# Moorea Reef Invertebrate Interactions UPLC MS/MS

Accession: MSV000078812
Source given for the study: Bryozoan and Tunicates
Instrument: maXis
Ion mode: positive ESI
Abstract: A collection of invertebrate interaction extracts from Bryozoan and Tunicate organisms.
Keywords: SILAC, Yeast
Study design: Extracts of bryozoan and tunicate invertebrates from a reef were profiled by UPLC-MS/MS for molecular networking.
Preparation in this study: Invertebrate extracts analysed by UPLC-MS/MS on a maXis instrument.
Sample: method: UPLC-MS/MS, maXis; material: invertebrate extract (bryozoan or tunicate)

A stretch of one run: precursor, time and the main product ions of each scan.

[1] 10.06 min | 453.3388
{"mass": [140.960, 157.125, 158.963, 178.056, 187.038, 188.044, 194.092, 200.200, 209.079, 237.143, 261.037, 283.259, 308.823, 335.201, 348.253, 393.262, 413.255, 424.346], "RelativeIntensity": [21, 18, 23, 27, 100, 21, 17, 28, 18, 18, 29, 21, 19, 20, 21, 26, 24, 17]}

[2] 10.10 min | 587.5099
{"mass": [140.146, 147.040, 157.097, 158.963, 230.159, 236.139, 265.746, 284.294, 312.322, 313.328, 525.489, 529.472, 571.511, 574.124, 584.464, 584.560, 585.496, 587.504], "RelativeIntensity": [27, 22, 24, 27, 27, 22, 24, 100, 50, 38, 29, 23, 26, 25, 25, 31, 23, 50]}

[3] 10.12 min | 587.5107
{"mass": [117.122, 163.082, 205.115, 226.952, 284.293, 300.292, 312.325, 313.335, 377.191, 485.338, 522.376, 532.796, 569.488, 570.516, 584.417, 584.562, 585.478, 585.563], "RelativeIntensity": [42, 43, 38, 48, 89, 36, 100, 40, 37, 36, 40, 37, 53, 48, 37, 87, 52, 52]}

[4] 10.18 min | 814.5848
{"mass": [103.041, 136.112, 146.001, 168.085, 184.069, 226.951, 227.956, 275.153, 442.896, 504.311, 546.952, 596.053, 674.537, 741.650, 749.553, 755.506, 756.538, 757.508], "RelativeIntensity": [43, 47, 61, 51, 91, 100, 42, 42, 42, 52, 47, 63, 49, 41, 51, 74, 41, 62]}

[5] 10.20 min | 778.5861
{"mass": [87.024, 111.109, 116.007, 158.961, 226.954, 293.278, 307.299, 313.285, 387.283, 430.929, 448.329, 466.239, 516.953, 596.446, 647.557, 711.502, 776.579, 778.577], "RelativeIntensity": [24, 25, 24, 26, 64, 24, 51, 24, 100, 24, 23, 25, 23, 26, 68, 31, 37, 91]}

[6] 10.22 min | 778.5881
{"mass": [90.930, 149.129, 183.062, 184.071, 216.152, 226.949, 362.933, 387.287, 389.305, 392.294, 484.840, 578.499, 647.555, 648.550, 720.526, 775.534, 776.625, 778.579], "RelativeIntensity": [31, 32, 35, 83, 32, 42, 48, 99, 54, 50, 38, 34, 98, 54, 31, 38, 45, 100]}

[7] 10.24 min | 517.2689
{"mass": [135.053, 174.935, 180.114, 191.070, 226.948, 273.839, 276.266, 307.159, 348.888, 361.195, 429.372, 430.321, 440.205, 472.379, 488.220, 490.274, 515.367, 515.433], "RelativeIntensity": [44, 48, 41, 43, 81, 39, 44, 44, 41, 45, 42, 53, 42, 39, 100, 45, 85, 62]}

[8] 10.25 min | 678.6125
{"mass": [115.105, 120.004, 131.093, 135.002, 200.115, 226.950, 231.937, 266.990, 291.085, 309.173, 395.237, 404.908, 541.495, 558.501, 562.745, 583.389, 591.555, 612.488], "RelativeIntensity": [58, 51, 54, 65, 47, 100, 49, 53, 48, 56, 60, 55, 49, 57, 48, 55, 52, 72]}

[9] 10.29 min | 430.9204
{"mass": [71.028, 90.978, 135.037, 145.916, 158.965, 159.962, 226.949, 229.093, 235.119, 312.293, 313.285, 317.248, 333.154, 363.178, 374.246, 429.244, 429.314], "RelativeIntensity": [10, 15, 10, 14, 100, 11, 26, 12, 15, 11, 9, 12, 16, 14, 13, 11, 12]}

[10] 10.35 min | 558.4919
{"mass": [158.964, 211.149, 217.124, 222.910, 226.951, 256.300, 257.262, 258.211, 284.264, 287.088, 294.229, 311.293, 319.324, 370.362, 510.310, 555.448, 556.536, 558.489], "RelativeIntensity": [61, 34, 34, 36, 70, 34, 32, 32, 50, 39, 30, 53, 46, 31, 32, 54, 48, 100]}

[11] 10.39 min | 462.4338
{"mass": [90.981, 105.948, 158.966, 223.090, 226.957, 261.094, 261.146, 295.738, 306.228, 334.181, 363.238, 373.284, 407.187, 443.335, 459.417, 460.304, 460.408, 462.427], "RelativeIntensity": [52, 43, 44, 40, 48, 49, 54, 49, 52, 46, 45, 44, 61, 51, 100, 44, 61, 97]}

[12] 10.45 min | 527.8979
{"mass": [106.955, 140.143, 158.961, 195.099, 210.075, 226.951, 230.051, 258.923, 259.109, 284.260, 325.060, 325.089, 342.269, 358.869, 391.284, 461.269, 525.353, 525.854], "RelativeIntensity": [47, 61, 96, 49, 55, 49, 53, 49, 69, 59, 99, 54, 64, 69, 54, 60, 100, 53]}

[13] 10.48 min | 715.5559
{"mass": [62.943, 125.139, 137.053, 193.082, 195.138, 226.948, 243.022, 294.947, 319.149, 326.284, 523.831, 612.464, 647.549, 649.559, 671.264, 713.515, 713.628, 715.556], "RelativeIntensity": [47, 39, 40, 45, 42, 100, 38, 52, 41, 39, 38, 39, 67, 45, 44, 48, 58, 67]}

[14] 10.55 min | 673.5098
{"mass": [158.970, 226.951, 237.143, 268.947, 283.256, 283.290, 320.299, 399.349, 411.216, 431.093, 465.192, 613.552, 657.594, 670.510, 671.373, 671.409, 671.562, 673.510], "RelativeIntensity": [32, 32, 24, 22, 20, 24, 20, 21, 21, 20, 19, 18, 22, 20, 20, 19, 35, 100]}

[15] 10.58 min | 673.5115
{"mass": [122.112, 158.963, 226.955, 268.970, 361.263, 389.308, 391.749, 420.321, 429.195, 434.888, 445.252, 472.331, 502.272, 519.525, 531.485, 574.841, 605.438, 671.521], "RelativeIntensity": [23, 45, 100, 27, 24, 34, 27, 30, 28, 26, 27, 26, 27, 29, 24, 27, 24, 51]}

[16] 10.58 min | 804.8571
{"mass": [158.963, 164.003, 184.068, 226.953, 301.203, 356.418, 368.329, 430.934, 434.092, 462.223, 530.238, 568.269, 668.497, 669.186, 729.851, 801.521, 801.697, 802.567], "RelativeIntensity": [52, 45, 67, 100, 44, 65, 44, 56, 57, 42, 42, 41, 48, 64, 39, 45, 41, 91]}

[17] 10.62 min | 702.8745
{"mass": [140.141, 157.018, 158.962, 226.950, 252.186, 266.119, 277.156, 294.934, 339.282, 362.924, 363.924, 379.915, 430.913, 502.903, 699.574, 699.656, 700.557, 700.637], "RelativeIntensity": [11, 9, 41, 100, 8, 8, 8, 18, 11, 64, 8, 9, 21, 9, 10, 9, 13, 11]}

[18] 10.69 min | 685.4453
{"mass": [226.954, 265.951, 279.090, 284.298, 293.213, 313.190, 336.261, 336.926, 343.216, 366.910, 381.297, 385.378, 399.956, 640.451, 682.649, 683.511, 683.582, 683.628], "RelativeIntensity": [38, 44, 40, 42, 40, 38, 40, 39, 37, 37, 40, 49, 40, 62, 40, 76, 56, 100]}

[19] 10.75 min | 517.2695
{"mass": [106.950, 107.968, 135.000, 158.964, 177.088, 208.102, 218.927, 243.935, 263.129, 291.119, 357.229, 403.244, 505.266, 514.419, 515.429, 515.443, 515.453, 515.486], "RelativeIntensity": [74, 84, 74, 83, 100, 89, 83, 75, 84, 83, 83, 74, 97, 77, 86, 70, 83, 89]}

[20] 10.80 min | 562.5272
{"mass": [133.102, 158.960, 187.038, 210.992, 217.220, 226.950, 226.980, 260.237, 261.235, 279.265, 298.343, 338.229, 357.134, 375.253, 529.457, 559.319, 559.401, 559.458], "RelativeIntensity": [11, 33, 12, 12, 13, 100, 13, 26, 12, 12, 13, 11, 12, 13, 12, 11, 16, 10]}

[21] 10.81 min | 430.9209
{"mass": [90.977, 132.907, 135.046, 158.964, 159.967, 160.965, 209.084, 221.868, 226.952, 227.953, 293.172, 298.928, 303.186, 311.298, 371.169, 375.323, 415.286, 429.318], "RelativeIntensity": [26, 14, 10, 100, 9, 13, 12, 16, 53, 11, 9, 10, 12, 13, 12, 13, 9, 9]}

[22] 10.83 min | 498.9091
{"mass": [90.975, 108.850, 158.963, 158.988, 159.970, 160.968, 226.951, 227.946, 230.925, 235.135, 366.132, 375.304, 429.165, 441.348, 455.261, 472.425, 496.249, 496.820], "RelativeIntensity": [11, 6, 100, 7, 6, 5, 93, 12, 10, 6, 7, 5, 6, 5, 7, 7, 6, 5]}

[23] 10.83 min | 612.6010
{"mass": [158.968, 239.091, 271.981, 283.266, 284.264, 284.292, 285.270, 285.309, 294.932, 311.302, 312.318, 328.317, 356.293, 357.360, 361.262, 413.238, 609.500, 610.574], "RelativeIntensity": [36, 37, 35, 88, 37, 100, 32, 38, 38, 32, 32, 63, 35, 34, 41, 37, 57, 46]}

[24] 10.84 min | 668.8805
{"mass": [158.962, 194.111, 218.921, 226.882, 226.951, 253.112, 284.257, 300.326, 311.298, 312.316, 325.250, 362.923, 402.258, 499.448, 535.443, 566.889, 597.349, 666.655], "RelativeIntensity": [28, 23, 18, 17, 100, 17, 19, 18, 18, 26, 18, 37, 17, 18, 17, 17, 19, 24]}

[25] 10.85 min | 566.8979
{"mass": [149.100, 158.962, 162.937, 204.147, 226.951, 232.892, 240.265, 256.267, 281.227, 283.261, 284.293, 285.293, 298.348, 311.294, 312.323, 333.248, 340.329, 501.923], "RelativeIntensity": [4, 40, 4, 4, 100, 4, 4, 6, 4, 11, 40, 4, 5, 21, 17, 4, 4, 4]}

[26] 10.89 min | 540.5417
{"mass": [100.043, 123.111, 135.000, 218.977, 227.956, 252.265, 253.271, 256.265, 264.266, 265.270, 282.275, 283.289, 284.294, 302.308, 311.290, 312.294, 397.220, 538.286], "RelativeIntensity": [11, 12, 11, 11, 15, 11, 22, 27, 100, 18, 26, 11, 17, 11, 11, 11, 12, 12]}

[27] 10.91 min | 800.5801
{"mass": [158.965, 226.951, 260.879, 263.130, 264.124, 324.942, 338.301, 362.924, 364.920, 367.314, 407.284, 431.935, 498.905, 498.996, 523.526, 716.473, 730.566, 770.977], "RelativeIntensity": [24, 100, 29, 26, 21, 24, 38, 31, 25, 21, 30, 21, 36, 32, 22, 25, 23, 23]}

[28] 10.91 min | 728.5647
{"mass": [123.114, 156.050, 158.965, 226.951, 256.207, 339.283, 393.301, 447.243, 478.276, 556.895, 589.559, 599.617, 657.572, 683.773, 685.435, 686.432, 687.442, 725.581], "RelativeIntensity": [26, 33, 35, 100, 30, 30, 33, 28, 27, 27, 25, 25, 26, 28, 35, 35, 37, 35]}

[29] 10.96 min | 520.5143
{"mass": [110.896, 141.160, 197.974, 200.955, 219.198, 220.142, 226.957, 264.269, 280.275, 282.269, 307.138, 315.331, 324.154, 371.224, 389.308, 398.423, 429.364, 518.257], "RelativeIntensity": [27, 27, 28, 33, 32, 34, 75, 100, 27, 27, 29, 25, 27, 25, 29, 30, 25, 37]}

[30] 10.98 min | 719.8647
{"mass": [99.047, 111.118, 184.079, 185.067, 226.952, 243.939, 294.315, 307.302, 362.925, 366.907, 378.901, 379.910, 398.893, 662.451, 662.481, 664.453, 717.444, 717.608], "RelativeIntensity": [30, 28, 60, 26, 100, 28, 30, 31, 43, 34, 30, 25, 30, 28, 26, 32, 26, 38]}

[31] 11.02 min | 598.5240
{"mass": [138.931, 155.085, 158.962, 177.860, 216.922, 226.953, 286.300, 301.182, 307.835, 311.292, 312.324, 346.225, 362.931, 365.232, 391.174, 463.233, 498.898, 598.515], "RelativeIntensity": [7, 7, 14, 7, 8, 36, 9, 8, 8, 13, 25, 8, 11, 9, 8, 8, 8, 100]}

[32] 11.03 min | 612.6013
{"mass": [149.047, 158.961, 199.865, 278.190, 283.261, 284.285, 287.010, 299.060, 319.149, 344.983, 355.067, 356.074, 357.070, 397.244, 415.031, 419.990, 580.323, 610.517], "RelativeIntensity": [25, 23, 23, 19, 100, 27, 21, 51, 20, 19, 57, 22, 32, 25, 28, 36, 21, 21]}

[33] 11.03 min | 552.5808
{"mass": [107.086, 158.970, 167.181, 175.146, 179.170, 209.073, 215.182, 268.299, 269.305, 286.307, 287.316, 308.236, 311.294, 482.863, 549.340, 550.364, 550.631, 550.667], "RelativeIntensity": [35, 41, 37, 37, 38, 38, 34, 47, 37, 51, 61, 44, 100, 40, 45, 35, 76, 46]}

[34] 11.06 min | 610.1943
{"mass": [221.081, 225.051, 226.953, 239.093, 281.049, 283.262, 299.068, 300.054, 326.335, 355.072, 356.067, 357.080, 415.039, 418.989, 489.046, 603.213, 607.404, 607.563], "RelativeIntensity": [26, 13, 17, 27, 13, 34, 28, 14, 12, 100, 21, 33, 24, 15, 17, 12, 14, 14]}

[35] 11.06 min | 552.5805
{"mass": [111.114, 148.935, 149.018, 158.964, 205.215, 226.947, 243.104, 255.123, 264.157, 268.298, 269.296, 283.262, 297.332, 311.233, 312.295, 315.338, 412.374, 413.227], "RelativeIntensity": [27, 30, 25, 31, 27, 77, 28, 28, 29, 100, 52, 40, 27, 25, 37, 27, 37, 27]}

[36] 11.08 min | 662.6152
{"mass": [216.923, 226.953, 259.007, 294.947, 356.368, 357.352, 379.145, 395.281, 520.514, 521.534, 523.496, 525.297, 581.379, 598.517, 599.519, 660.478, 660.642, 662.606], "RelativeIntensity": [22, 45, 22, 21, 27, 23, 23, 24, 32, 22, 20, 24, 20, 95, 39, 28, 21, 100]}

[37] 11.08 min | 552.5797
{"mass": [95.089, 158.966, 216.922, 226.958, 230.112, 268.299, 269.307, 286.308, 287.311, 311.295, 348.012, 357.230, 363.206, 365.236, 397.257, 418.224, 420.215, 550.629], "RelativeIntensity": [26, 23, 44, 28, 23, 100, 67, 53, 23, 77, 27, 24, 23, 30, 23, 33, 28, 75]}

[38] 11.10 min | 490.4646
{"mass": [158.963, 160.124, 211.083, 219.110, 226.957, 228.961, 263.127, 305.088, 318.202, 357.139, 358.780, 389.269, 433.293, 445.366, 447.256, 487.301, 487.384, 490.464], "RelativeIntensity": [24, 25, 22, 30, 28, 26, 19, 22, 26, 22, 32, 21, 21, 37, 21, 25, 30, 100]}

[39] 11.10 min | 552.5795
{"mass": [95.083, 115.071, 127.051, 149.132, 158.112, 226.952, 250.264, 268.298, 269.305, 279.197, 286.306, 288.320, 311.293, 314.184, 321.118, 490.322, 549.378, 550.633], "RelativeIntensity": [20, 20, 15, 19, 16, 32, 19, 100, 26, 18, 27, 16, 50, 17, 18, 18, 19, 30]}

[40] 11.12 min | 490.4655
{"mass": [158.962, 209.084, 218.921, 221.113, 226.948, 227.959, 247.085, 251.125, 298.907, 303.193, 305.216, 341.949, 357.149, 401.193, 431.343, 446.956, 448.240, 488.806], "RelativeIntensity": [100, 40, 30, 24, 79, 34, 27, 22, 34, 22, 35, 21, 25, 23, 27, 27, 30, 22]}

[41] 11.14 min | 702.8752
{"mass": [128.120, 135.115, 158.963, 226.885, 226.949, 227.956, 248.018, 294.937, 325.379, 357.939, 362.925, 430.911, 498.894, 499.900, 699.550, 699.639, 700.585, 700.641], "RelativeIntensity": [5, 6, 12, 6, 100, 7, 5, 10, 5, 6, 48, 10, 9, 5, 6, 5, 6, 10]}

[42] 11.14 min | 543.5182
{"mass": [131.084, 135.000, 161.134, 189.081, 226.944, 231.059, 256.262, 284.286, 289.214, 301.775, 339.012, 366.903, 405.283, 405.319, 410.461, 541.494, 541.827, 543.511], "RelativeIntensity": [25, 23, 33, 25, 57, 25, 23, 26, 25, 28, 25, 31, 24, 30, 26, 26, 28, 100]}

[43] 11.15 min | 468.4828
{"mass": [114.138, 116.052, 138.863, 175.001, 184.201, 202.215, 212.234, 230.244, 231.247, 258.277, 283.259, 284.270, 311.295, 343.919, 411.868, 425.260, 450.448, 466.243], "RelativeIntensity": [23, 21, 22, 30, 26, 55, 48, 100, 67, 26, 50, 25, 23, 31, 23, 23, 23, 33]}

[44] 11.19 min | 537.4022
{"mass": [137.104, 162.937, 197.977, 200.946, 226.964, 256.263, 284.289, 298.922, 311.298, 325.061, 347.960, 362.236, 389.148, 401.279, 421.905, 469.251, 515.332, 537.399], "RelativeIntensity": [38, 25, 18, 22, 28, 27, 28, 28, 49, 21, 21, 17, 24, 21, 25, 20, 30, 100]}

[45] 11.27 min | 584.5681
{"mass": [111.948, 158.961, 161.024, 175.041, 226.952, 283.263, 284.295, 297.278, 298.307, 310.784, 311.296, 312.297, 313.994, 362.448, 379.068, 519.254, 554.402, 584.561], "RelativeIntensity": [16, 18, 15, 15, 56, 100, 14, 16, 29, 18, 50, 63, 17, 14, 19, 14, 21, 34]}

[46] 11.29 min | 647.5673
{"mass": [133.010, 137.113, 138.131, 158.960, 175.952, 226.947, 242.926, 243.929, 255.116, 341.302, 342.361, 355.933, 480.705, 579.417, 583.474, 585.378, 645.322, 647.564], "RelativeIntensity": [35, 37, 35, 33, 34, 91, 63, 64, 36, 37, 36, 40, 38, 39, 33, 34, 35, 100]}

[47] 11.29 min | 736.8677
{"mass": [226.950, 228.954, 289.245, 301.216, 356.364, 362.919, 365.296, 430.918, 470.361, 498.901, 576.959, 593.975, 673.529, 719.873, 733.522, 733.580, 734.520, 734.561], "RelativeIntensity": [100, 38, 34, 36, 32, 41, 31, 54, 39, 53, 35, 43, 33, 31, 41, 31, 69, 52]}

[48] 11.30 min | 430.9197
{"mass": [90.980, 131.957, 137.053, 158.964, 159.966, 205.117, 226.952, 243.063, 255.834, 256.277, 295.167, 296.122, 311.301, 312.296, 371.288, 373.191, 373.687, 420.360], "RelativeIntensity": [7, 7, 11, 100, 9, 6, 38, 6, 8, 7, 7, 7, 8, 6, 6, 6, 9, 8]}

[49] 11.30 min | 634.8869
{"mass": [125.092, 158.963, 226.951, 227.950, 235.131, 268.258, 283.262, 294.737, 294.938, 299.912, 308.285, 311.317, 362.926, 369.355, 431.170, 563.456, 563.513, 570.313], "RelativeIntensity": [4, 32, 100, 6, 4, 4, 4, 4, 13, 4, 4, 4, 9, 4, 4, 4, 6, 4]}

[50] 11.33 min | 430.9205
{"mass": [90.975, 158.910, 158.963, 159.965, 203.058, 226.951, 234.014, 241.120, 277.133, 277.173, 311.292, 346.273, 361.240, 375.278, 385.292, 415.239, 428.379, 429.322], "RelativeIntensity": [20, 11, 100, 12, 11, 73, 10, 11, 9, 10, 9, 12, 12, 10, 12, 11, 11, 17]}

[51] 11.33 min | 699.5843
{"mass": [63.012, 122.939, 158.964, 215.182, 226.950, 294.941, 334.971, 362.923, 362.983, 420.890, 430.920, 443.382, 510.345, 542.489, 562.508, 634.485, 640.466, 699.577], "RelativeIntensity": [6, 6, 21, 6, 100, 15, 6, 36, 6, 6, 21, 6, 5, 9, 6, 6, 9, 35]}

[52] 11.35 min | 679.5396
{"mass": [107.968, 135.002, 145.024, 162.031, 226.955, 270.976, 276.233, 362.929, 398.311, 430.918, 434.187, 522.585, 540.487, 550.996, 607.389, 610.670, 621.273, 643.585], "RelativeIntensity": [64, 60, 46, 66, 47, 77, 51, 56, 52, 100, 62, 60, 53, 53, 49, 74, 62, 56]}

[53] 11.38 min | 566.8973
{"mass": [84.990, 121.877, 158.963, 211.039, 225.142, 226.951, 227.191, 283.266, 284.292, 285.315, 311.296, 312.323, 320.195, 362.923, 481.819, 533.325, 534.555, 563.372], "RelativeIntensity": [5, 6, 35, 4, 5, 100, 4, 6, 13, 4, 5, 9, 5, 4, 4, 4, 4, 4]}

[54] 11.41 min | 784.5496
{"mass": [124.102, 184.068, 207.116, 218.107, 226.948, 232.920, 311.924, 338.347, 362.923, 389.304, 412.293, 440.271, 462.201, 647.553, 648.567, 761.063, 781.571, 782.807], "RelativeIntensity": [30, 33, 29, 39, 87, 30, 31, 31, 60, 27, 36, 27, 27, 100, 44, 27, 27, 32]}

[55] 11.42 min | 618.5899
{"mass": [98.071, 226.954, 288.211, 308.320, 310.216, 310.906, 311.294, 312.323, 313.324, 329.230, 338.339, 339.352, 347.989, 362.269, 430.960, 584.393, 616.523, 618.583], "RelativeIntensity": [18, 21, 19, 21, 20, 18, 79, 100, 37, 20, 87, 18, 19, 19, 23, 23, 33, 92]}

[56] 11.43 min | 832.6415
{"mass": [158.961, 207.096, 225.121, 226.952, 229.150, 286.973, 336.148, 354.819, 362.933, 404.279, 430.910, 430.919, 498.909, 694.838, 763.570, 771.517, 830.702, 832.635], "RelativeIntensity": [56, 30, 32, 100, 32, 31, 32, 40, 70, 31, 45, 31, 49, 32, 42, 46, 43, 58]}

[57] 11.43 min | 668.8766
{"mass": [226.949, 227.953, 235.122, 283.262, 311.299, 332.910, 362.921, 430.906, 463.202, 498.900, 514.694, 529.029, 567.913, 621.075, 634.901, 649.320, 666.515, 666.638], "RelativeIntensity": [66, 65, 36, 28, 29, 30, 75, 46, 30, 29, 32, 28, 27, 32, 52, 28, 31, 100]}

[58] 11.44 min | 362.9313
{"mass": [55.955, 90.972, 150.030, 150.190, 158.966, 159.967, 160.968, 173.180, 180.988, 226.950, 235.144, 249.186, 255.241, 277.133, 291.191, 317.206, 361.191, 361.223], "RelativeIntensity": [24, 32, 28, 31, 100, 59, 36, 31, 28, 60, 28, 28, 34, 30, 38, 28, 34, 59]}

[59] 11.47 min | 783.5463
{"mass": [123.101, 158.959, 184.071, 185.078, 187.036, 206.016, 219.113, 226.952, 227.962, 287.236, 338.307, 517.551, 547.422, 647.557, 648.558, 649.550, 659.604, 781.885], "RelativeIntensity": [22, 41, 47, 25, 24, 22, 26, 34, 23, 25, 24, 22, 24, 100, 26, 26, 23, 30]}

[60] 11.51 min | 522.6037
{"mass": [123.116, 134.998, 158.962, 178.059, 195.100, 226.957, 276.174, 282.032, 307.138, 318.046, 386.179, 409.210, 420.300, 430.829, 431.217, 520.592, 520.800, 522.596], "RelativeIntensity": [14, 13, 10, 18, 12, 15, 11, 12, 11, 13, 12, 16, 11, 12, 11, 11, 13, 100]}

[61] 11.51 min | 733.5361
{"mass": [120.965, 140.853, 158.963, 226.951, 304.789, 307.302, 339.291, 362.924, 365.293, 377.280, 392.293, 430.912, 431.911, 462.211, 474.916, 578.482, 676.460, 716.746], "RelativeIntensity": [22, 23, 23, 100, 21, 25, 37, 20, 21, 20, 21, 26, 20, 21, 21, 22, 25, 27]}

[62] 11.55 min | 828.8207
{"mass": [151.131, 158.962, 184.079, 203.115, 208.017, 226.952, 301.207, 306.898, 362.932, 420.890, 455.289, 488.897, 490.376, 502.879, 626.467, 626.850, 640.609, 824.702], "RelativeIntensity": [23, 26, 32, 26, 23, 100, 25, 23, 61, 50, 22, 25, 24, 27, 25, 23, 24, 25]}

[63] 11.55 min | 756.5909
{"mass": [120.965, 162.027, 184.076, 226.093, 226.950, 309.135, 362.926, 365.300, 367.318, 393.307, 420.868, 444.355, 488.879, 618.572, 687.536, 723.056, 753.576, 754.619], "RelativeIntensity": [38, 36, 54, 50, 100, 42, 56, 40, 42, 42, 36, 36, 45, 37, 38, 40, 55, 46]}

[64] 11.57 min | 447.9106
{"mass": [109.970, 135.072, 158.965, 175.960, 176.079, 178.985, 226.953, 242.919, 243.945, 312.300, 363.178, 364.168, 369.826, 385.206, 445.243, 445.319, 445.361, 446.377], "RelativeIntensity": [64, 46, 95, 48, 47, 61, 57, 51, 57, 48, 45, 69, 62, 74, 51, 100, 47, 63]}

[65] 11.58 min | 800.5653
{"mass": [107.044, 107.977, 158.962, 184.075, 185.080, 226.953, 256.258, 273.276, 335.265, 362.916, 402.326, 430.911, 677.541, 757.496, 759.506, 797.562, 797.724, 800.570], "RelativeIntensity": [31, 37, 33, 100, 35, 90, 31, 38, 35, 34, 33, 63, 33, 50, 43, 33, 53, 52]}

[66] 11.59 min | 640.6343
{"mass": [158.964, 165.161, 226.952, 227.953, 228.954, 230.923, 311.296, 312.317, 313.303, 313.330, 332.145, 338.334, 352.807, 356.351, 439.151, 637.410, 637.449, 638.590], "RelativeIntensity": [42, 27, 62, 33, 31, 30, 90, 46, 28, 33, 31, 41, 36, 100, 28, 35, 28, 29]}

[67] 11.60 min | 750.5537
{"mass": [94.073, 158.963, 164.013, 226.954, 270.975, 320.259, 339.152, 363.094, 438.432, 468.276, 491.365, 597.484, 618.583, 619.583, 685.427, 707.490, 709.457, 747.526], "RelativeIntensity": [41, 63, 39, 100, 41, 40, 42, 40, 44, 42, 47, 41, 44, 43, 40, 71, 58, 62]}

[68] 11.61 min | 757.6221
{"mass": [168.080, 184.071, 216.914, 226.948, 233.220, 235.122, 252.878, 268.972, 294.938, 312.322, 416.970, 465.222, 592.836, 647.556, 684.058, 754.792, 755.680, 757.613], "RelativeIntensity": [33, 38, 29, 47, 34, 26, 26, 28, 25, 31, 26, 25, 26, 32, 26, 28, 28, 100]}

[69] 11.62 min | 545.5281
{"mass": [135.009, 212.187, 218.918, 226.946, 233.038, 259.026, 261.023, 268.962, 270.988, 276.944, 298.914, 350.798, 413.120, 477.340, 483.058, 542.540, 542.684, 543.508], "RelativeIntensity": [41, 41, 49, 100, 46, 60, 42, 39, 53, 48, 88, 37, 48, 48, 38, 38, 40, 44]}

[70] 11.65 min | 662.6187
{"mass": [135.009, 156.074, 158.963, 167.050, 173.117, 194.081, 216.917, 226.948, 226.967, 309.179, 362.920, 362.973, 407.232, 523.451, 542.888, 559.497, 560.533, 599.597], "RelativeIntensity": [43, 46, 100, 45, 43, 44, 61, 58, 56, 57, 47, 69, 44, 46, 47, 46, 59, 53]}

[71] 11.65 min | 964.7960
{"mass": [123.047, 135.002, 216.919, 226.945, 277.176, 319.181, 421.879, 432.931, 488.873, 519.080, 545.533, 557.856, 558.862, 820.640, 828.731, 959.779, 961.654, 962.918], "RelativeIntensity": [14, 14, 19, 100, 18, 16, 21, 14, 13, 13, 13, 14, 15, 13, 13, 14, 13, 19]}

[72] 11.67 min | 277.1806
{"mass": [73.952, 133.077, 147.094, 171.968, 178.960, 182.989, 212.020, 219.104], "RelativeIntensity": [9, 34, 12, 34, 42, 24, 100, 11]}

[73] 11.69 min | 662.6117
{"mass": [120.076, 123.039, 176.084, 192.110, 226.951, 227.950, 311.296, 318.240, 318.908, 356.278, 363.254, 382.366, 502.499, 551.321, 659.399, 660.422, 660.571, 662.610], "RelativeIntensity": [48, 48, 59, 51, 55, 52, 43, 43, 69, 48, 56, 49, 49, 51, 43, 47, 43, 100]}

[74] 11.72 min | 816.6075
{"mass": [107.966, 135.000, 158.966, 162.030, 226.948, 250.176, 268.970, 270.974, 352.901, 512.406, 583.553, 702.865, 747.556, 758.519, 759.551, 761.559, 813.557, 814.709], "RelativeIntensity": [69, 59, 51, 79, 90, 54, 66, 52, 52, 58, 63, 100, 61, 54, 59, 59, 63, 49]}
